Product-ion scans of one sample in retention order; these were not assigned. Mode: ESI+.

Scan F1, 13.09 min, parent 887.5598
Peak m/z intensità
1 531.2411 10
2 539.2410 14
3 549.2474 24
4 550.2538 15
5 591.2599 26
6 592.2618 19
7 593.2751 11
8 594.2820 7
9 608.2618 16
10 609.2728 100
11 610.2782 33
12 611.2719 14
13 885.5524 28
14 887.5654 64

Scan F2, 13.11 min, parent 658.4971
Peak m/z intensità
1 179.0682 12
2 207.0651 23
3 225.0755 74
4 377.1930 16
5 434.2525 12
6 437.2124 14
7 489.3187 14
8 546.3735 26
9 547.3762 15
10 549.3361 16
11 601.4424 15
12 655.5031 10
13 656.4974 9
14 658.5013 100

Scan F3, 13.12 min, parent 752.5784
Peak m/z intensità
1 256.1302 9
2 320.1496 28
3 472.2704 10
4 584.3869 14
5 644.4093 12
6 696.5143 12
7 709.3819 36
8 710.3848 14
9 711.3783 27
10 712.3788 9
11 748.5537 41
12 749.5678 100
13 750.5700 62
14 752.5820 22

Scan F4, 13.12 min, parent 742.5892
Peak m/z intensità
1 155.1385 50
2 233.0882 63
3 322.2296 52
4 357.2744 82
5 385.2856 53
6 463.3174 57
7 570.3707 54
8 575.4277 100
9 709.5754 58
10 725.5725 46
11 727.5842 78
12 738.6190 53
13 739.5672 68
14 740.5604 51

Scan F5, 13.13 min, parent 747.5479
Peak m/z intensità
1 357.2729 5
2 358.2844 2
3 359.2901 3
4 413.2658 2
5 424.2829 2
6 449.3026 2
7 635.4644 2
8 688.5054 3
9 693.3444 2
10 709.3787 18
11 710.3870 9
12 711.3842 5
13 719.5224 2
14 747.5517 100

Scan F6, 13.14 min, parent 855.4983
Peak m/z intensità
1 215.1800 10
2 216.1843 8
3 217.1013 8
4 229.1894 9
5 257.1932 11
6 303.2336 7
7 517.2592 7
8 534.2619 23
9 535.2685 82
10 536.2719 34
11 749.5751 7
12 852.5635 6
13 853.5529 9
14 855.5059 100

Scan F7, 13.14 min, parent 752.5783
Peak m/z intensità
1 274.1444 19
2 275.1499 13
3 302.1367 25
4 320.1487 26
5 584.3909 23
6 644.4133 21
7 696.5174 30
8 709.3785 57
9 710.3856 20
10 711.3827 42
11 748.5519 41
12 749.5663 100
13 750.5699 73
14 752.5850 26

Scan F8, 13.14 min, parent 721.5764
Peak m/z intensità
1 158.1304 8
2 178.9666 7
3 225.0762 5
4 242.1224 7
5 300.1991 4
6 340.1182 7
7 366.1963 5
8 633.3038 7
9 672.4854 7
10 687.5638 6
11 718.5694 6
12 719.4962 8
13 719.5604 8
14 721.5862 100

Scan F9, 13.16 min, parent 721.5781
Peak m/z intensità
1 160.0809 7
2 223.0945 9
3 274.1171 7
4 311.2871 7
5 322.2794 7
6 394.3626 8
7 633.4836 8
8 652.5058 8
9 661.5136 9
10 718.5912 7
11 718.7184 7
12 719.4931 19
13 719.5599 19
14 721.5841 100

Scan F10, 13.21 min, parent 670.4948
Peak m/z intensità
1 97.0996 9
2 316.1100 10
3 369.3011 7
4 399.3021 9
5 446.2542 23
6 558.3705 37
7 559.3773 12
8 587.5549 8
9 629.3722 18
10 630.3848 7
11 667.3564 7
12 667.5073 6
13 668.5704 17
14 670.5017 100

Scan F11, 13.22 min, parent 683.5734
Peak m/z intensità
1 117.0702 8
2 161.1321 8
3 284.1310 8
4 387.2197 5
5 664.6401 7
6 681.5427 11
7 683.5775 100

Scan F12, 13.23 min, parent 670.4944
Peak m/z intensità
1 149.0948 5
2 335.1322 5
3 399.3073 6
4 413.3246 8
5 428.2507 4
6 446.2498 21
7 447.2589 6
8 448.2578 5
9 558.3759 30
10 559.3741 21
11 560.3940 8
12 667.5156 6
13 668.6088 7
14 670.5002 100

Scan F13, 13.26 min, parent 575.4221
Peak m/z intensità
1 255.2438 6
2 351.1730 8
3 463.3009 12
4 557.4421 4
5 572.4921 4
6 573.3981 7
7 573.4407 7
8 575.4288 100

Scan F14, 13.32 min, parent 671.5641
Peak m/z intensità
1 122.1010 4
2 133.1034 6
3 193.1300 5
4 256.8060 4
5 413.3528 6
6 446.2489 8
7 558.3767 18
8 559.3707 7
9 576.4999 5
10 668.3860 4
11 669.3246 8
12 669.4901 10
13 669.5601 16
14 671.5678 100

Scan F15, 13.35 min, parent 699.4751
Peak m/z intensità
1 527.4061 8
2 528.4099 4
3 613.4429 37
4 614.4490 14
5 615.4548 3
6 697.5372 2
7 697.5818 2
8 699.4807 100

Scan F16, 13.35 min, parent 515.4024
Peak m/z intensità
1 163.1071 7
2 219.1055 6
3 220.1010 5
4 237.1098 100
5 238.1150 13
6 240.1889 8
7 335.1196 7
8 449.5083 7
9 488.2515 6
10 513.4097 6
11 515.4047 76

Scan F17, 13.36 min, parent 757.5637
Peak m/z intensità
1 175.1226 9
2 213.1219 8
3 214.1626 8
4 355.0760 10
5 371.1030 16
6 378.3741 8
7 431.2515 12
8 432.2370 13
9 515.3786 17
10 516.3809 11
11 645.4449 23
12 736.5560 11
13 755.5251 12
14 757.5717 100

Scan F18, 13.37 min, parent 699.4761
Peak m/z intensità
1 195.0583 1
2 527.4097 5
3 528.4073 3
4 529.4099 1
5 595.2896 1
6 613.4417 28
7 614.4448 17
8 615.4454 4
9 697.4723 1
10 697.5764 1
11 699.4794 100

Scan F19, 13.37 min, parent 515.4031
Peak m/z intensità
1 163.1085 5
2 175.1132 5
3 219.0952 9
4 219.1193 5
5 220.0963 10
6 237.1090 100
7 238.1150 8
8 239.1142 9
9 335.9348 6
10 469.3600 6
11 513.3418 9
12 513.3981 10
13 515.4047 83

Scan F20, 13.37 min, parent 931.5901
Peak m/z intensità
1 277.1129 7
2 305.1050 8
3 323.1134 7
4 565.2792 80
5 566.2845 49
6 567.2920 12
7 608.2667 8
8 653.2935 20
9 654.2974 10
10 844.5817 14
11 845.5835 9
12 928.6791 17
13 929.6714 10
14 931.5948 100

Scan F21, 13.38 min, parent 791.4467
Peak m/z intensità
1 128.1105 12
2 172.1130 8
3 376.4103 8
4 395.2503 9
5 515.2448 19
6 516.2466 9
7 517.2531 8
8 533.2613 14
9 535.2697 71
10 536.2732 22
11 578.2916 8
12 789.4500 12
13 789.5653 9
14 791.4496 100

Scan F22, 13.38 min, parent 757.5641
Peak m/z intensità
1 207.0286 10
2 355.0728 9
3 371.0989 12
4 372.0964 17
5 501.3970 10
6 515.3801 14
7 646.4362 19
8 673.5217 9
9 688.4958 11
10 753.6046 24
11 754.5936 13
12 755.6168 11
13 755.6363 13
14 757.5665 100

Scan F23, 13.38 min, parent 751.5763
Peak m/z intensità
1 135.1261 7
2 150.1225 6
3 189.0921 11
4 400.2878 8
5 423.3126 6
6 438.4400 6
7 709.3864 37
8 710.3860 14
9 711.3751 18
10 712.3763 12
11 713.3955 10
12 749.5099 12
13 749.5648 39
14 751.5832 100

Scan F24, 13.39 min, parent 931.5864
Peak m/z intensità
1 305.0991 8
2 323.1157 12
3 565.2795 100
4 566.2842 65
5 567.2888 17
6 593.2726 7
7 607.2476 8
8 608.2559 8
9 653.2953 20
10 654.3010 11
11 844.5896 10
12 845.5805 12
13 928.6851 14
14 931.5939 79

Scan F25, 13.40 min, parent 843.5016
Peak m/z intensità
1 279.0884 9
2 503.2382 29
3 522.2610 8
4 533.2509 34
5 534.2552 11
6 565.2416 28
7 566.2462 12
8 592.2614 41
9 593.2762 76
10 594.2774 33
11 595.2731 9
12 596.2849 8
13 783.5793 9
14 843.5047 100

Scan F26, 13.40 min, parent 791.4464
Peak m/z intensità
1 165.0915 8
2 487.2575 15
3 510.2696 8
4 515.2426 48
5 516.2479 17
6 517.2515 10
7 533.2473 13
8 534.2504 15
9 535.2759 18
10 536.2730 16
11 789.5353 16
12 789.5892 8
13 789.6317 9
14 791.4489 100

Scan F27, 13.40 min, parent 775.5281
Peak m/z intensità
1 157.8964 4
2 243.1782 5
3 267.0831 5
4 539.2889 4
5 551.2797 5
6 589.3389 6
7 663.4025 7
8 664.4092 5
9 717.5309 5
10 745.5000 5
11 771.6226 6
12 772.6055 6
13 773.5964 4
14 775.5319 100

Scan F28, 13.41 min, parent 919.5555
Peak m/z intensità
1 565.1929 18
2 592.2701 16
3 593.1899 30
4 625.2176 100
5 626.2240 28
6 627.2174 32
7 642.2224 14
8 643.2309 20
9 644.2286 16
10 645.2328 14
11 677.2942 13
12 904.5049 19
13 917.5786 23
14 919.5617 14

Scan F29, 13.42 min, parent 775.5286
Peak m/z intensità
1 267.0867 32
2 285.0959 10
3 375.2427 8
4 539.2947 8
5 541.2885 8
6 551.2771 10
7 663.4077 16
8 665.4218 8
9 715.5220 10
10 718.5392 9
11 771.6082 20
12 772.6268 13
13 773.6069 19
14 775.5350 100

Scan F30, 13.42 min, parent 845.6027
Peak m/z intensità
1 503.2446 34
2 521.2576 27
3 533.2582 18
4 565.2413 36
5 566.2501 18
6 592.2720 30
7 593.2708 23
8 594.2776 15
9 733.4844 19
10 783.5767 12
11 842.6708 24
12 843.5313 54
13 843.6052 50
14 845.6114 100

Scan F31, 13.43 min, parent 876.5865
Peak m/z intensità
1 231.1020 13
2 305.0995 26
3 323.1137 29
4 532.3271 11
5 535.2563 14
6 593.2827 18
7 594.2719 21
8 704.4661 12
9 761.5112 12
10 814.5933 11
11 872.6184 52
12 873.6266 50
13 874.6348 24
14 876.5858 100

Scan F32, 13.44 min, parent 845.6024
Peak m/z intensità
1 447.2243 10
2 491.2166 10
3 503.2460 39
4 504.2497 20
5 521.2534 10
6 565.2416 21
7 566.2372 17
8 594.2797 9
9 673.4541 13
10 733.4849 12
11 842.6518 21
12 843.5386 49
13 843.6036 37
14 845.6114 100

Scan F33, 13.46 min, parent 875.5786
Peak m/z intensità
1 305.1027 16
2 306.1073 10
3 323.1130 37
4 324.1185 11
5 375.1981 10
6 593.2749 19
7 594.2745 39
8 595.2917 10
9 763.4589 10
10 813.6206 12
11 815.5677 14
12 872.6184 50
13 873.6221 46
14 875.5879 100

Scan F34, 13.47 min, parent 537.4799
Peak m/z intensità
1 106.0719 13
2 177.1647 8
3 183.1187 12
4 197.1365 6
5 222.1551 9
6 318.7868 13
7 336.8071 8
8 374.2991 9
9 435.2335 7
10 444.3706 17
11 445.3744 11
12 535.2706 16
13 535.4611 6
14 537.4852 100

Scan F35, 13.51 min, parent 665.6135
Peak m/z intensità
1 213.1054 5
2 294.1967 4
3 300.2901 6
4 366.3375 100
5 367.3386 33
6 368.3462 8
7 427.3875 7
8 661.4440 4
9 662.4523 10
10 663.4767 8
11 665.6161 11

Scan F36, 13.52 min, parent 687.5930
Peak m/z intensità
1 146.1433 7
2 148.0744 6
3 219.0951 5
4 377.2505 5
5 684.5638 9
6 684.6310 7
7 685.3754 7
8 685.5327 24
9 687.5980 100

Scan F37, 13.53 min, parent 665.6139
Peak m/z intensità
1 311.2989 6
2 366.3363 100
3 367.3373 26
4 368.3439 6
5 663.3909 5
6 665.6191 12

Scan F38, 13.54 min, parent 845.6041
Peak m/z intensità
1 235.0974 10
2 279.0854 13
3 297.0955 15
4 503.2462 13
5 521.2587 9
6 733.4930 9
7 734.4903 12
8 785.5835 12
9 786.5967 10
10 841.6800 9
11 842.6475 21
12 843.5402 10
13 843.6894 16
14 845.6120 100

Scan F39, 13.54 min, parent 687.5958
Peak m/z intensità
1 159.1198 4
2 221.1744 7
3 319.2471 4
4 362.3188 4
5 374.2523 7
6 437.3087 5
7 643.4814 4
8 674.6313 6
9 684.5197 4
10 685.3589 6
11 685.5355 20
12 685.6162 5
13 687.6003 100

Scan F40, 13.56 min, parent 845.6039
Peak m/z intensità
1 207.1057 5
2 279.0869 21
3 297.0965 9
4 503.2433 7
5 565.2435 6
6 674.4707 6
7 733.4851 8
8 785.5936 9
9 786.5938 8
10 842.6541 11
11 842.6816 6
12 843.5548 6
13 843.6492 7
14 845.6109 100

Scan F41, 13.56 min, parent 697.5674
Peak m/z intensità
1 291.0828 5
2 314.2997 4
3 319.2502 4
4 366.3364 4
5 367.3406 3
6 372.2900 4
7 427.4083 5
8 539.4756 4
9 613.4355 4
10 693.6420 4
11 694.5212 4
12 695.6278 3
13 697.5737 100

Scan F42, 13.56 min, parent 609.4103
Peak m/z intensità
1 141.0929 5
2 195.1434 4
3 245.2378 5
4 263.2341 4
5 309.2738 4
6 333.2019 13
7 356.2870 5
8 496.4176 6
9 506.5184 5
10 606.4473 4
11 607.4141 6
12 609.4161 100

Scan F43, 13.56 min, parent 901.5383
Peak m/z intensità
1 520.2471 21
2 521.2518 14
3 533.2509 36
4 567.2589 15
5 591.2623 15
6 592.2640 36
7 593.2773 39
8 594.2736 21
9 626.2731 13
10 627.2783 29
11 869.5211 15
12 870.5214 12
13 899.6396 14
14 901.5468 100

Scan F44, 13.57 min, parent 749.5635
Peak m/z intensità
1 383.7347 5
2 437.3526 5
3 633.4294 6
4 709.3806 8
5 710.3788 7
6 711.3727 6
7 745.5576 10
8 746.4653 6
9 746.5701 9
10 746.6338 6
11 746.7026 6
12 747.5515 10
13 747.6995 5
14 749.5677 100

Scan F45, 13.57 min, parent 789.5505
Peak m/z intensità
1 279.0881 9
2 423.2094 14
3 438.2464 15
4 510.2632 33
5 565.3088 14
6 677.4168 16
7 678.4232 18
8 679.4507 12
9 729.5319 15
10 731.5620 11
11 732.5710 12
12 786.5806 20
13 787.5934 17
14 789.5522 100

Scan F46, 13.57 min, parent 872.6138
Peak m/z intensità
1 323.1113 41
2 334.1560 12
3 533.2530 23
4 552.2906 10
5 592.2656 17
6 593.2744 24
7 594.2746 15
8 597.3525 10
9 598.2629 10
10 815.5594 12
11 816.5660 10
12 869.6251 11
13 870.6039 24
14 872.6213 100

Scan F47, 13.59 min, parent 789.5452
Peak m/z intensità
1 235.0977 9
2 279.0836 13
3 393.1555 8
4 437.2299 11
5 438.2369 18
6 510.2581 20
7 677.4179 19
8 678.4281 8
9 729.5308 9
10 731.5574 20
11 732.5634 10
12 786.5826 36
13 787.5900 18
14 789.5479 100

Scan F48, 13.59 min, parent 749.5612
Peak m/z intensità
1 105.0786 6
2 157.0963 12
3 515.2975 6
4 709.3751 17
5 711.3810 19
6 712.3752 7
7 745.5557 15
8 746.5487 10
9 746.5850 10
10 747.5271 7
11 747.5748 10
12 747.6218 6
13 747.7131 9
14 749.5674 100

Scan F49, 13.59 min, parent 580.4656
Peak m/z intensità
1 137.1356 9
2 145.1039 5
3 167.1295 8
4 171.1177 8
5 185.1327 11
6 197.1304 5
7 199.1428 6
8 262.2596 5
9 300.1564 12
10 369.2905 8
11 532.3115 10
12 551.4218 6
13 578.4300 5
14 580.4717 100

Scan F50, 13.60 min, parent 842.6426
Peak m/z intensità
1 207.0993 23
2 233.0824 23
3 279.0868 100
4 280.0869 22
5 297.0961 33
6 565.2449 24
7 592.2664 37
8 593.2750 20
9 673.4678 23
10 733.4847 55
11 785.5909 52
12 786.5896 33
13 840.6235 21
14 842.6440 71

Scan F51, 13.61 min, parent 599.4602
Peak m/z intensità
1 121.1016 8
2 133.0997 13
3 144.0900 9
4 147.1187 7
5 281.2256 7
6 320.2561 7
7 321.1673 67
8 322.1714 12
9 323.1704 8
10 459.3575 7
11 551.4238 7
12 596.5009 10
13 597.4348 7
14 599.4650 100

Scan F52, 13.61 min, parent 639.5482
Peak m/z intensità
1 356.3009 5
2 358.3204 7
3 383.1699 7
4 552.8380 8
5 636.3450 5
6 636.4221 9
7 636.5311 12
8 636.8570 7
9 637.3530 6
10 637.4819 10
11 639.5520 100

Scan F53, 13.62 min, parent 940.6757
Peak m/z intensità
1 359.2019 7
2 374.1601 14
3 375.1600 7
4 392.1632 9
5 478.8727 7
6 503.3598 6
7 687.4324 6
8 768.5107 6
9 828.5745 10
10 880.7434 6
11 936.6514 7
12 938.6544 9
13 940.6816 100

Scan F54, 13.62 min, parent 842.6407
Peak m/z intensità
1 207.1003 20
2 279.0875 100
3 280.0885 24
4 297.0976 66
5 503.2350 26
6 565.2476 19
7 593.2753 29
8 594.2859 20
9 673.4646 39
10 733.4854 41
11 785.5867 52
12 786.5964 21
13 840.6374 18
14 842.6523 79

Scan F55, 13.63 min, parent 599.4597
Peak m/z intensità
1 196.1219 4
2 321.1673 100
3 322.1714 26
4 323.1705 4
5 597.3093 5
6 597.5136 9
7 599.4642 94

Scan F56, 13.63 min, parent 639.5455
Peak m/z intensità
1 219.1001 8
2 226.0040 5
3 385.2740 8
4 387.2932 5
5 636.2793 6
6 636.3304 4
7 636.4486 4
8 636.5185 7
9 637.4666 9
10 637.5084 8
11 639.5519 100

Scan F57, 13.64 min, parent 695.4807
Peak m/z intensità
1 119.0841 21
2 122.0968 16
3 281.2721 21
4 366.3317 16
5 369.2750 21
6 468.2635 16
7 579.3698 21
8 581.3869 27
9 691.4595 38
10 691.5110 62
11 692.4484 23
12 692.5144 100
13 693.5182 31
14 695.4837 82

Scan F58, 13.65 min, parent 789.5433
Peak m/z intensità
1 235.0962 5
2 261.0758 6
3 279.0856 21
4 280.0887 5
5 297.0953 11
6 617.4031 10
7 677.4182 8
8 678.4248 5
9 729.5272 14
10 730.5304 6
11 731.5555 5
12 786.5826 8
13 787.5839 7
14 789.5487 100

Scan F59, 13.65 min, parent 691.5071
Peak m/z intensità
1 128.0791 4
2 406.1530 3
3 470.4171 3
4 577.3739 4
5 579.3803 10
6 580.3879 14
7 581.3839 6
8 653.3138 4
9 687.5993 3
10 688.5369 6
11 688.6026 6
12 689.4178 3
13 689.4960 17
14 691.5107 100

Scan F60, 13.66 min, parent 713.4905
Peak m/z intensità
1 134.1016 5
2 138.0408 6
3 165.9976 6
4 198.1811 4
5 331.1766 7
6 541.4229 8
7 545.3952 6
8 627.4580 26
9 628.4660 10
10 709.6901 4
11 711.4271 8
12 711.4891 9
13 711.5673 7
14 713.4957 100

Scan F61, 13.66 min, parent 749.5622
Peak m/z intensità
1 362.2426 5
2 635.4519 10
3 636.4490 6
4 636.4863 6
5 709.3801 15
6 710.3849 11
7 711.3734 6
8 712.3823 8
9 745.5604 12
10 746.5614 9
11 746.6200 10
12 747.5730 33
13 747.6633 6
14 749.5698 100

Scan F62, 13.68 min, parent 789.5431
Peak m/z intensità
1 207.1006 6
2 279.0864 28
3 297.0976 12
4 510.2655 7
5 617.4004 9
6 618.4099 7
7 677.4232 6
8 729.5242 14
9 730.5317 9
10 731.5574 14
11 732.5587 7
12 786.5839 10
13 787.5905 8
14 789.5505 100

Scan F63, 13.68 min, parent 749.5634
Peak m/z intensità
1 469.3653 5
2 523.3269 5
3 635.4492 6
4 636.4482 7
5 709.3779 10
6 710.3804 11
7 711.3896 13
8 745.5736 5
9 745.5959 6
10 746.5665 8
11 747.4417 5
12 747.4880 6
13 747.5732 55
14 749.5670 100

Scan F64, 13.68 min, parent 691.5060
Peak m/z intensità
1 309.1314 7
2 353.1142 8
3 372.2476 6
4 465.2353 9
5 465.2525 7
6 467.2612 8
7 577.3624 15
8 579.3867 24
9 580.4005 8
10 688.3657 7
11 688.5089 5
12 689.4327 7
13 689.5000 55
14 691.5097 100

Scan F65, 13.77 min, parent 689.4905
Peak m/z intensità
1 178.0361 6
2 299.0876 7
3 368.2568 8
4 387.2873 7
5 465.2535 20
6 577.3732 40
7 578.3781 27
8 579.3768 8
9 633.4540 7
10 686.3626 8
11 687.4684 14
12 687.5070 12
13 687.5573 11
14 689.4996 100

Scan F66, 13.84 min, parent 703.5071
Peak m/z intensità
1 345.1684 3
2 349.1237 4
3 479.2645 9
4 480.2583 5
5 591.3884 8
6 592.3949 7
7 593.4024 4
8 699.5514 4
9 699.6105 2
10 700.5085 3
11 700.5913 2
12 701.4148 3
13 701.5660 6
14 703.5098 100

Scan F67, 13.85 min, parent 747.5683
Peak m/z intensità
1 243.1019 8
2 344.3058 7
3 414.2116 8
4 466.2812 8
5 523.3167 8
6 635.4467 15
7 709.3793 15
8 710.3802 17
9 711.3806 7
10 743.5715 9
11 744.5455 13
12 744.6884 7
13 745.5610 33
14 747.5748 100

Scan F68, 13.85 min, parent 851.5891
Peak m/z intensità
1 99.0794 6
2 121.1050 5
3 227.1964 5
4 529.2828 5
5 553.3681 5
6 569.4272 5
7 807.9985 4
8 847.6188 8
9 848.6241 8
10 849.4831 4
11 849.5876 100
12 849.9943 5
13 851.5990 51

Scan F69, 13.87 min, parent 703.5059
Peak m/z intensità
1 322.3428 2
2 367.1322 4
3 461.2491 4
4 479.2580 9
5 480.2643 3
6 517.3113 2
7 591.3852 30
8 592.3868 11
9 593.3885 4
10 647.4466 2
11 699.5657 2
12 701.5348 2
13 701.5729 3
14 703.5093 100

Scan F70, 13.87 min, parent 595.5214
Peak m/z intensità
1 109.1039 7
2 147.1192 8
3 157.1033 6
4 159.1153 6
5 192.0116 7
6 309.3260 9
7 317.2038 8
8 335.2017 8
9 338.3481 5
10 376.2590 8
11 413.3233 7
12 549.4050 6
13 593.5815 6
14 595.5250 100

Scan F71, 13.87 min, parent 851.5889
Peak m/z intensità
1 280.0887 9
2 529.2747 6
3 568.2619 4
4 763.5399 5
5 846.6432 4
6 847.6206 6
7 847.7510 4
8 848.6166 10
9 849.4973 7
10 849.5820 100
11 851.5941 33

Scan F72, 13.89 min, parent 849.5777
Peak m/z intensità
1 205.0818 5
2 233.0809 7
3 261.0752 5
4 279.0851 16
5 280.0886 9
6 297.0955 11
7 298.1022 5
8 529.2742 6
9 785.5877 4
10 786.5927 5
11 845.6056 26
12 846.6129 28
13 847.6199 17
14 849.5799 100

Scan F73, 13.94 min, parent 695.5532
Peak m/z intensità
1 129.1027 6
2 181.0479 14
3 189.0524 7
4 207.0607 11
5 209.0818 10
6 235.0594 11
7 253.0672 18
8 309.1320 7
9 439.2720 7
10 495.3204 9
11 551.3914 8
12 692.5532 7
13 693.4662 12
14 695.5570 100

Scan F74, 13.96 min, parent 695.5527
Peak m/z intensità
1 181.0508 6
2 209.0813 13
3 253.0837 12
4 311.2974 5
5 370.2737 6
6 439.2592 5
7 692.4761 5
8 692.5312 6
9 693.4699 10
10 695.5565 100

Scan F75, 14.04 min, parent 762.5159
Peak m/z intensità
1 101.0748 11
2 331.1696 9
3 439.1986 21
4 495.2633 72
5 496.2728 21
6 551.3307 40
7 552.3345 10
8 553.3348 10
9 607.3939 33
10 608.3932 18
11 663.4515 100
12 664.4558 70
13 665.4644 13
14 762.5072 15

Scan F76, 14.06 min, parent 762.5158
Peak m/z intensità
1 102.1261 16
2 439.2002 18
3 440.2085 9
4 495.2654 43
5 496.2683 27
6 551.3298 33
7 552.3362 13
8 607.3884 17
9 663.4534 100
10 664.4554 56
11 665.4615 18
12 725.3727 34
13 726.3779 11
14 762.5245 13

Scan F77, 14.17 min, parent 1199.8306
Peak m/z intensità
1 537.3961 100
2 538.3964 38
3 539.3940 16
4 685.4349 29
5 686.4374 13
6 687.4445 5
7 1199.8433 12

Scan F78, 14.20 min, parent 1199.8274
Peak m/z intensità
1 537.3951 100
2 538.3946 31
3 539.3981 7
4 540.4066 5
5 685.4368 26
6 686.4366 6
7 687.4407 4

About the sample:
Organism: Cyanobacteria
Acquired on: maXis
Study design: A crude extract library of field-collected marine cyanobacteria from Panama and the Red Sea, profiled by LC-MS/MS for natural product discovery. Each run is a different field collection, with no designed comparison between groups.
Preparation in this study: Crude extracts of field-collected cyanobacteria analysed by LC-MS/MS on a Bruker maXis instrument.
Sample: method: maXis LC-MS/MS; material: field-collected marine cyanobacteria crude extract
Data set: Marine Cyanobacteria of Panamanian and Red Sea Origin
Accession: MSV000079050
